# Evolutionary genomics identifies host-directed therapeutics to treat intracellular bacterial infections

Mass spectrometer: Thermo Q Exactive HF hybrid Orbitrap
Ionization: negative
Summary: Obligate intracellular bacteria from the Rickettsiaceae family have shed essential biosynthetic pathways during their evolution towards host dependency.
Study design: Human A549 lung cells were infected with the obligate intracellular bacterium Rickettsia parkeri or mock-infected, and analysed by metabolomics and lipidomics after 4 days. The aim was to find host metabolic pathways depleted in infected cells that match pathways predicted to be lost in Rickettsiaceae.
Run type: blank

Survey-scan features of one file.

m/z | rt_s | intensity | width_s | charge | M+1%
301.2171 | 648 | 7.1e4 | 11 | - | -
795.5965 | 648 | 8.4e4 | 25 | - | -
457.9883 | 648 | 6.9e4 | 15 | - | -
627.5206 | 648 | 6.8e4 | 13 | - | -
440.3101 | 649 | 8.2e4 | 47 | - | -
391.2587 | 649 | 7.2e4 | 6 | - | -
705.5621 | 649 | 1.8e5 | 9 | - | -
663.5200 | 649 | 7.3e4 | 3 | - | -
888.5609 | 650 | 1.4e5 | 5 | 1 | 46
467.3047 | 650 | 9.0e4 | 43 | - | -
510.3496 | 650 | 8.9e4 | 14 | - | -
691.5498 | 650 | 9.5e4 | 13 | - | -
328.2362 | 651 | 6.8e4 | 8 | - | -
1118.8685 | 652 | 8.5e4 | 9 | - | -
664.5528 | 652 | 6.8e4 | 4 | - | -
529.3872 | 653 | 7.1e4 | 6 | - | -
369.3007 | 653 | 6.7e4 | 16 | - | -
957.7385 | 654 | 1.1e5 | 14 | 1 | 73
634.5059 | 654 | 8.1e4 | 9 | - | -
441.3223 | 654 | 1.0e5 | 10 | - | -
638.5091 | 654 | 7.9e4 | 11 | - | -
937.7040 | 655 | 2.6e5 | 23 | - | -
708.5282 | 655 | 1.1e5 | 25 | - | -
461.1594 | 655 | 7.9e4 | 5 | - | -
441.2527 | 655 | 6.9e4 | 4 | - | -
873.6102 | 655 | 8.6e4 | 6 | - | -
782.5698 | 656 | 8.2e4 | 6 | - | -
391.2587 | 657 | 6.7e4 | 3 | - | -
419.2395 | 657 | 7.0e4 | 7 | - | -
988.7006 | 657 | 6.8e4 | 3 | - | -
455.2502 | 658 | 8.1e4 | 19 | - | -
1076.8212 | 659 | 8.1e4 | 11 | - | -
911.6823 | 659 | 6.9e4 | 5 | - | -
843.6519 | 659 | 9.0e4 | 17 | - | -
1005.7858 | 659 | 8.7e4 | 20 | - | -
347.1508 | 659 | 6.8e4 | 20 | - | -
228.2046 | 659 | 6.8e4 | 13 | - | -
341.1084 | 660 | 7.8e4 | 2 | - | -
873.6106 | 660 | 7.0e4 | 5 | - | -
897.6575 | 660 | 1.2e5 | 18 | - | -
230.0486 | 660 | 8.0e4 | 62 | - | -
483.3278 | 660 | 7.9e4 | 24 | - | -
461.1595 | 660 | 7.0e4 | 6 | - | -
509.3747 | 660 | 7.7e4 | 13 | - | -
439.2839 | 661 | 8.3e4 | 17 | - | -
654.5791 | 661 | 6.8e4 | 11 | - | -
407.2832 | 661 | 9.4e4 | 8 | - | -
747.4307 | 661 | 7.3e4 | 42 | - | -
896.6570 | 662 | 2.3e5 | 40 | - | -
286.1116 | 662 | 6.8e4 | 9 | - | -
987.7001 | 662 | 8.6e4 | 8 | 1 | 68
301.2173 | 662 | 7.3e4 | 14 | - | -
916.6946 | 662 | 1.1e5 | 22 | - | -
381.2315 | 662 | 7.6e4 | 21 | - | -
993.6420 | 662 | 7.3e4 | 5 | - | -
977.7633 | 663 | 1.0e5 | 17 | - | -
1119.8725 | 663 | 8.7e4 | 20 | - | -
279.1636 | 663 | 6.8e4 | 12 | - | -
938.7043 | 664 | 1.8e5 | 22 | 1 | 39
915.6919 | 664 | 1.6e5 | 19 | - | -
991.6426 | 664 | 1.3e5 | 15 | - | -
627.5520 | 664 | 9.1e4 | 23 | - | -
560.3497 | 664 | 9.1e4 | 9 | - | -
945.6520 | 664 | 1.2e5 | 22 | 1 | 70
630.3685 | 664 | 7.8e4 | 3 | - | -
1053.8881 | 665 | 1.1e5 | 4 | 1 | 103
640.5249 | 665 | 8.3e4 | 14 | - | -
416.0219 | 665 | 7.9e4 | 8 | - | -
1033.6896 | 665 | 7.6e4 | 22 | - | -
1004.7823 | 665 | 1.2e5 | 19 | - | -
867.6360 | 665 | 1.1e5 | 29 | - | -
910.6856 | 665 | 7.8e4 | 4 | - | -
877.5562 | 665 | 6.9e4 | 4 | - | -
662.5379 | 666 | 1.2e5 | 3 | - | -
443.2838 | 666 | 6.9e4 | 2 | - | -
305.2389 | 666 | 6.8e4 | 2 | - | -
992.6436 | 666 | 1.2e5 | 19 | - | -
869.6354 | 666 | 9.3e4 | 6 | - | -
868.6383 | 666 | 9.6e4 | 31 | - | -
634.3459 | 666 | 7.7e4 | 6 | - | -
843.6520 | 666 | 6.7e4 | 2 | - | -
528.4507 | 667 | 8.4e4 | 4 | - | -
658.4001 | 667 | 8.8e4 | 5 | - | -
394.1750 | 667 | 6.7e4 | 4 | - | -
301.7887 | 668 | 1.8e5 | 7 | - | -
965.5721 | 668 | 1.7e5 | 6 | - | -
412.1225 | 668 | 9.7e4 | 16 | - | -
262.0208 | 668 | 1.3e5 | 9 | - | -
821.6432 | 668 | 1.2e5 | 11 | - | -
446.2626 | 668 | 8.2e4 | 4 | - | -
952.6499 | 668 | 8.0e4 | 5 | - | -
328.2363 | 668 | 8.0e4 | 14 | - | -
623.4898 | 668 | 7.1e4 | 5 | - | -
232.9243 | 669 | 1.8e5 | 9 | - | -
328.1685 | 669 | 8.0e4 | 48 | - | -
425.3641 | 669 | 7.7e4 | 3 | - | -
461.2915 | 669 | 7.4e4 | 5 | - | -
223.0195 | 669 | 6.8e4 | 10 | - | -
805.6251 | 669 | 2.0e5 | 9 | - | -
832.6606 | 669 | 1.7e5 | 9 | - | -
381.3737 | 669 | 1.5e5 | 9 | - | -
383.1746 | 669 | 1.2e5 | 10 | - | -
672.4162 | 669 | 1.2e5 | 15 | - | -
475.1746 | 669 | 1.2e5 | 14 | - | -
489.1906 | 669 | 1.0e5 | 11 | - | -
626.5093 | 669 | 9.2e4 | 18 | - | -
582.5296 | 669 | 9.0e4 | 3 | - | -
393.3741 | 669 | 8.8e4 | 22 | - | -
285.2707 | 669 | 8.3e4 | 7 | - | -
302.0885 | 669 | 8.2e4 | 26 | - | -
350.1255 | 670 | 2.2e5 | 7 | - | -
395.3892 | 670 | 1.8e5 | 10 | 1 | 36
948.5826 | 670 | 1.6e5 | 4 | - | -
516.4060 | 670 | 1.5e5 | 9 | - | -
262.9760 | 670 | 1.3e5 | 6 | - | -
951.6464 | 670 | 1.2e5 | 2 | - | -
377.2872 | 670 | 1.0e5 | 8 | - | -
368.3615 | 670 | 1.0e5 | 12 | - | -
625.4513 | 670 | 8.6e4 | 6 | - | -
335.2208 | 670 | 7.9e4 | 3 | - | -
249.0227 | 670 | 7.4e4 | 3 | - | -
935.7299 | 670 | 2.8e5 | 9 | - | -
777.5934 | 670 | 2.6e5 | 11 | - | -
440.9982 | 670 | 2.2e5 | 6 | - | -
223.9842 | 670 | 1.9e5 | 7 | - | -
277.1811 | 670 | 1.6e5 | 5 | - | -
383.1433 | 670 | 1.2e5 | 8 | - | -
330.9999 | 670 | 1.1e5 | 8 | - | -
498.3077 | 670 | 1.1e5 | 4 | - | -
298.2468 | 670 | 9.6e4 | 13 | - | -
835.6174 | 670 | 9.5e4 | 3 | - | -
338.2396 | 670 | 8.3e4 | 5 | - | -
528.1666 | 670 | 8.2e4 | 8 | - | -
295.2641 | 670 | 8.0e4 | 8 | - | -
423.4208 | 670 | 7.6e4 | 6 | - | -
445.2601 | 670 | 2.9e5 | 8 | - | -
379.2685 | 670 | 2.2e5 | 4 | - | -
445.2218 | 670 | 2.1e5 | 9 | - | -
879.6665 | 670 | 1.8e5 | 9 | 1 | 42
390.0009 | 670 | 1.4e5 | 11 | - | -
962.5976 | 670 | 1.3e5 | 3 | 1 | 64
366.9934 | 670 | 1.3e5 | 6 | - | -
339.3267 | 670 | 1.2e5 | 6 | - | -
658.4007 | 670 | 1.2e5 | 2 | - | -
523.2373 | 670 | 1.1e5 | 6 | - | -
221.0039 | 670 | 1.1e5 | 6 | - | -
874.6640 | 670 | 1.1e5 | 7 | - | -
941.7829 | 670 | 9.3e4 | 5 | - | -
399.1903 | 670 | 9.3e4 | 4 | - | -
968.6709 | 670 | 8.8e4 | 6 | - | -
268.1166 | 670 | 7.5e4 | 4 | - | -
509.3758 | 670 | 7.1e4 | 4 | - | -
305.0595 | 670 | 6.7e4 | 2 | - | -
447.2711 | 671 | 2.0e5 | 8 | - | -
424.1776 | 671 | 1.6e5 | 9 | - | -
307.0776 | 671 | 1.3e5 | 9 | - | -
759.6184 | 671 | 1.3e5 | 6 | - | -
361.9693 | 671 | 1.3e5 | 6 | - | -
621.4741 | 671 | 1.2e5 | 10 | - | -
347.1509 | 671 | 1.1e5 | 8 | - | -
1101.8775 | 671 | 1.0e5 | 5 | - | -
457.9884 | 671 | 9.7e4 | 10 | - | -
235.0195 | 671 | 9.2e4 | 5 | - | -
673.4182 | 671 | 8.7e4 | 5 | - | -
407.1703 | 671 | 8.0e4 | 8 | - | -
411.3480 | 671 | 7.1e4 | 4 | - | -
623.5738 | 671 | 2.8e5 | 7 | 1 | 50
375.1790 | 671 | 2.7e5 | 8 | - | -
351.2517 | 671 | 2.7e5 | 5 | - | -
276.9916 | 671 | 2.5e5 | 7 | - | -
405.3038 | 671 | 2.3e5 | 4 | - | -
234.9754 | 671 | 1.8e5 | 7 | - | -
375.9851 | 671 | 1.8e5 | 8 | - | -
363.2519 | 671 | 1.7e5 | 4 | - | -
455.0137 | 671 | 1.7e5 | 9 | - | -
587.5081 | 671 | 1.6e5 | 5 | - | -
387.0264 | 671 | 1.6e5 | 8 | - | -
239.1285 | 671 | 1.6e5 | 13 | - | -
609.5583 | 671 | 1.6e5 | 7 | - | -
475.4066 | 671 | 1.5e5 | 9 | - | -
433.2547 | 671 | 1.5e5 | 6 | - | -
894.6856 | 671 | 1.5e5 | 4 | - | -
369.1273 | 671 | 1.4e5 | 7 | - | -
405.2234 | 671 | 1.3e5 | 6 | - | -
936.7340 | 671 | 1.2e5 | 2 | - | -
763.5777 | 671 | 1.1e5 | 7 | - | -
450.2454 | 671 | 1.0e5 | 5 | - | -
455.2503 | 671 | 1.0e5 | 11 | - | -
340.2118 | 671 | 9.4e4 | 3 | - | -
744.4551 | 671 | 9.2e4 | 7 | - | -
505.3534 | 671 | 9.1e4 | 4 | - | -
313.1914 | 671 | 8.6e4 | 3 | - | -
291.0438 | 671 | 8.5e4 | 7 | - | -
519.3490 | 671 | 8.4e4 | 5 | - | -
478.2260 | 671 | 8.4e4 | 3 | - | -
534.2855 | 671 | 8.0e4 | 6 | - | -
223.0279 | 671 | 7.9e4 | 6 | - | -
493.2777 | 671 | 7.2e4 | 4 | - | -
379.1564 | 672 | 3.1e5 | 8 | - | -
323.2202 | 672 | 2.6e5 | 3 | - | -
344.9791 | 672 | 2.6e5 | 6 | - | -
527.4473 | 672 | 2.4e5 | 8 | - | -
1115.8935 | 672 | 2.4e5 | 9 | 1 | 94
301.7934 | 672 | 2.1e5 | 9 | - | -
1073.8466 | 672 | 2.1e5 | 9 | - | -
419.2391 | 672 | 1.9e5 | 6 | - | -
849.6331 | 672 | 1.7e5 | 9 | 1 | 76
426.9821 | 672 | 1.7e5 | 7 | - | -
615.5396 | 672 | 1.6e5 | 6 | - | -
443.2836 | 672 | 1.4e5 | 6 | - | -
778.5959 | 672 | 1.4e5 | 11 | 1 | 52
334.9504 | 672 | 1.3e5 | 4 | - | -
501.2428 | 672 | 1.1e5 | 6 | - | -
987.7928 | 672 | 1.0e5 | 13 | - | -
412.9662 | 672 | 1.0e5 | 6 | - | -
447.2182 | 672 | 9.8e4 | 8 | - | -
362.9818 | 672 | 9.7e4 | 8 | - | -
349.2357 | 672 | 9.0e4 | 4 | - | -
515.2579 | 672 | 7.7e4 | 5 | - | -
225.1853 | 672 | 7.5e4 | 3 | - | -
351.9405 | 672 | 7.3e4 | 7 | - | -
352.9775 | 672 | 6.9e4 | 3 | - | -
269.1311 | 672 | 6.8e4 | 13 | - | -
473.2422 | 672 | 1.4e5 | 8 | - | -
351.1345 | 672 | 1.3e5 | 6 | - | -
577.4146 | 672 | 1.2e5 | 8 | - | -
487.2267 | 672 | 9.4e4 | 4 | - | -
523.0013 | 672 | 9.2e4 | 8 | - | -
1075.8491 | 672 | 9.0e4 | 6 | - | -
494.9701 | 672 | 8.7e4 | 2 | - | -
993.6944 | 672 | 8.4e4 | 9 | - | -
220.1462 | 672 | 7.8e4 | 8 | - | -
422.2140 | 672 | 7.7e4 | 6 | - | -
607.4585 | 672 | 7.5e4 | 6 | - | -
416.9534 | 672 | 7.5e4 | 5 | - | -
430.9691 | 672 | 7.2e4 | 4 | - | -
831.6568 | 673 | 2.8e5 | 9 | - | -
244.0645 | 673 | 2.7e5 | 105 | - | -
921.7146 | 673 | 1.6e5 | 8 | 1 | 49
441.2526 | 673 | 1.3e5 | 7 | - | -
325.0164 | 673 | 1.2e5 | 8 | - | -
359.1531 | 673 | 1.2e5 | 15 | - | -
806.6275 | 673 | 1.2e5 | 9 | - | -
369.3008 | 673 | 1.1e5 | 8 | - | -
508.9848 | 673 | 1.0e5 | 5 | - | -
374.9688 | 673 | 9.4e4 | 8 | - | -
397.3321 | 673 | 9.3e4 | 15 | - | -
316.9843 | 673 | 9.2e4 | 5 | - | -
994.6970 | 673 | 8.7e4 | 6 | - | -
228.2046 | 673 | 8.5e4 | 2 | - | -
440.3101 | 673 | 8.5e4 | 13 | - | -
555.2193 | 673 | 8.2e4 | 9 | - | -
473.2825 | 673 | 7.7e4 | 4 | - | -
310.2833 | 673 | 7.4e4 | 15 | - | -
391.4292 | 673 | 6.8e4 | 6 | - | -
379.2798 | 673 | 2.0e5 | 9 | - | -
445.3540 | 673 | 2.0e5 | 10 | - | -
361.1638 | 673 | 1.6e5 | 7 | - | -
873.7049 | 673 | 1.5e5 | 10 | 1 | 78
348.9659 | 673 | 1.4e5 | 6 | - | -
373.0468 | 673 | 1.3e5 | 7 | - | -
289.0870 | 673 | 1.1e5 | 9 | - | -
461.1597 | 673 | 1.0e5 | 8 | - | -
299.1327 | 673 | 9.6e4 | 6 | - | -
288.2926 | 673 | 9.4e4 | 11 | - | -
451.3093 | 673 | 7.6e4 | 13 | - | -
303.0075 | 673 | 7.4e4 | 5 | - | -
286.1116 | 673 | 7.0e4 | 23 | - | -
244.9530 | 673 | 6.8e4 | 4 | - | -
595.5425 | 673 | 2.4e5 | 8 | 1 | 40
305.0230 | 673 | 1.5e5 | 8 | - | -
619.4623 | 673 | 1.5e5 | 7 | - | -
421.2032 | 673 | 1.4e5 | 10 | - | -
833.6606 | 673 | 1.4e5 | 6 | - | -
581.5271 | 673 | 1.4e5 | 9 | - | -
425.2912 | 673 | 1.1e5 | 75 | - | -
305.0818 | 673 | 9.8e4 | 10 | - | -
317.0227 | 673 | 9.7e4 | 2 | - | -
356.1714 | 673 | 9.4e4 | 8 | - | -
341.1956 | 673 | 9.3e4 | 4 | - | -
491.3389 | 673 | 9.1e4 | 4 | - | -
1102.8812 | 673 | 8.9e4 | 10 | - | -
691.5400 | 673 | 8.1e4 | 4 | - | -
223.0196 | 673 | 7.6e4 | 4 | - | -
299.2590 | 674 | 1.2e5 | 10 | - | -
443.9726 | 674 | 9.9e4 | 8 | - | -
544.2806 | 674 | 7.5e4 | 4 | - | -
1074.8491 | 674 | 1.5e5 | 8 | - | -
374.2733 | 674 | 1.5e5 | 24 | - | -
951.6461 | 674 | 9.0e4 | 4 | - | -
438.2941 | 674 | 8.1e4 | 8 | - | -
461.2913 | 675 | 9.8e4 | 3 | - | -
425.3636 | 675 | 8.2e4 | 2 | - | -
505.3974 | 676 | 7.6e4 | 2 | - | -
658.3679 | 676 | 7.2e4 | 6 | - | -
772.3789 | 676 | 6.9e4 | 3 | - | -
268.1168 | 676 | 6.8e4 | 4 | - | -
868.6381 | 676 | 9.1e4 | 6 | - | -
465.3056 | 676 | 7.3e4 | 2 | - | -
295.2641 | 677 | 7.3e4 | 19 | - | -
583.3530 | 677 | 7.0e4 | 9 | - | -
915.6917 | 677 | 1.4e5 | 7 | - | -
328.1685 | 677 | 8.7e4 | 5 | - | -
510.3499 | 677 | 6.7e4 | 6 | - | -
945.6520 | 678 | 9.6e4 | 11 | 1 | 81
223.1335 | 678 | 7.4e4 | 5 | - | -
896.6572 | 678 | 2.0e5 | 10 | 1 | 47
991.6422 | 678 | 1.2e5 | 7 | 1 | 84
498.3080 | 678 | 7.2e4 | 7 | - | -
390.2945 | 679 | 9.7e4 | 5 | - | -
869.6361 | 679 | 8.6e4 | 9 | - | -
843.6527 | 679 | 7.7e4 | 8 | - | -
587.5082 | 680 | 6.8e4 | 5 | - | -
441.3225 | 680 | 8.7e4 | 7 | - | -
916.6958 | 681 | 1.1e5 | 8 | - | -
447.2720 | 681 | 7.7e4 | 4 | - | -
910.6856 | 681 | 8.0e4 | 4 | - | -
305.2388 | 681 | 7.2e4 | 4 | - | -
965.8422 | 681 | 6.8e4 | 5 | - | -
619.4623 | 681 | 6.7e4 | 3 | - | -
279.1634 | 682 | 8.0e4 | 4 | - | -
627.5205 | 682 | 7.2e4 | 7 | - | -
941.7841 | 682 | 6.9e4 | 3 | - | -
691.5501 | 683 | 9.5e4 | 13 | - | -
911.6833 | 683 | 7.6e4 | 5 | - | -
369.3011 | 683 | 7.4e4 | 11 | - | -
662.5379 | 683 | 1.1e5 | 18 | - | -
1034.6912 | 683 | 9.2e4 | 8 | - | -
381.2313 | 683 | 7.6e4 | 11 | - | -
341.1087 | 683 | 6.9e4 | 5 | - | -
978.7656 | 684 | 9.0e4 | 4 | - | -
630.3695 | 684 | 7.5e4 | 5 | - | -
353.2159 | 684 | 1.1e5 | 3 | - | -
408.1908 | 684 | 7.0e4 | 7 | - | -
417.2103 | 684 | 6.8e4 | 4 | - | -
1101.8777 | 684 | 7.9e4 | 11 | - | -
398.2911 | 684 | 7.9e4 | 3 | - | -
393.3739 | 684 | 7.7e4 | 13 | - | -
621.4738 | 685 | 8.1e4 | 11 | - | -
678.5402 | 685 | 7.7e4 | 7 | - | -
558.3292 | 685 | 1.4e5 | 35 | - | -
795.5963 | 685 | 8.3e4 | 13 | - | -
1077.8253 | 685 | 8.1e4 | 6 | - | -
920.6055 | 686 | 1.1e5 | 5 | - | -
843.6519 | 686 | 8.4e4 | 3 | - | -
457.1822 | 686 | 7.7e4 | 7 | - | -
328.2363 | 686 | 7.3e4 | 17 | - | -
310.2834 | 686 | 8.4e4 | 22 | - | -
436.3099 | 686 | 8.0e4 | 12 | - | -
361.9694 | 686 | 7.8e4 | 15 | - | -
447.2717 | 686 | 7.0e4 | 6 | - | -
638.5089 | 686 | 1.0e5 | 11 | - | -
528.4508 | 686 | 7.4e4 | 6 | - | -
988.7019 | 687 | 8.2e4 | 10 | - | -
560.3496 | 687 | 7.8e4 | 22 | - | -
529.3871 | 687 | 7.6e4 | 6 | - | -
443.3380 | 687 | 7.3e4 | 30 | - | -
689.5366 | 687 | 1.0e5 | 16 | - | -
279.1635 | 687 | 6.7e4 | 2 | - | -
763.5773 | 687 | 7.1e4 | 5 | - | -
634.5061 | 688 | 8.7e4 | 16 | - | -
461.1595 | 688 | 7.9e4 | 15 | - | -
426.9823 | 688 | 7.9e4 | 6 | - | -
221.0039 | 688 | 7.5e4 | 9 | - | -
505.3972 | 688 | 7.3e4 | 15 | - | -
1120.8728 | 688 | 6.8e4 | 11 | - | -
473.2420 | 689 | 8.3e4 | 7 | - | -
583.3530 | 689 | 6.7e4 | 11 | - | -
301.7935 | 689 | 1.6e5 | 3 | - | -
988.7928 | 689 | 7.0e4 | 3 | - | -
461.2911 | 690 | 8.3e4 | 11 | - | -
587.5081 | 690 | 7.9e4 | 14 | - | -
351.2518 | 690 | 7.3e4 | 10 | - | -
328.2363 | 690 | 8.1e4 | 21 | - | -
412.1224 | 690 | 7.9e4 | 10 | - | -
958.7408 | 691 | 1.2e5 | 15 | - | -
666.5405 | 691 | 9.6e4 | 21 | - | -
373.2595 | 691 | 8.1e4 | 40 | - | -
228.2045 | 691 | 6.9e4 | 8 | - | -
874.7060 | 691 | 6.7e4 | 9 | - | -
305.2389 | 691 | 6.7e4 | 6 | - | -
921.7146 | 692 | 9.2e4 | 16 | - | -
391.2589 | 692 | 9.0e4 | 11 | - | -
328.1684 | 692 | 8.4e4 | 18 | - | -
664.5536 | 692 | 7.6e4 | 5 | - | -
634.3453 | 692 | 6.8e4 | 7 | - | -
987.6995 | 692 | 1.3e5 | 8 | - | -
919.6034 | 692 | 1.1e5 | 42 | - | -
302.0884 | 692 | 7.4e4 | 3 | - | -
460.3305 | 692 | 7.1e4 | 16 | - | -
461.2914 | 692 | 1.0e5 | 2 | - | -
772.3777 | 693 | 8.4e4 | 3 | - | -
673.4191 | 693 | 6.9e4 | 6 | - | -
393.3738 | 693 | 8.5e4 | 19 | - | -
426.9823 | 693 | 6.8e4 | 4 | - | -
455.0138 | 693 | 1.3e5 | 17 | - | -
1090.5903 | 693 | 8.5e4 | 3 | - | -
753.5485 | 693 | 7.5e4 | 3 | - | -
993.6025 | 694 | 1.4e5 | 5 | - | -
849.6334 | 694 | 9.6e4 | 16 | - | -
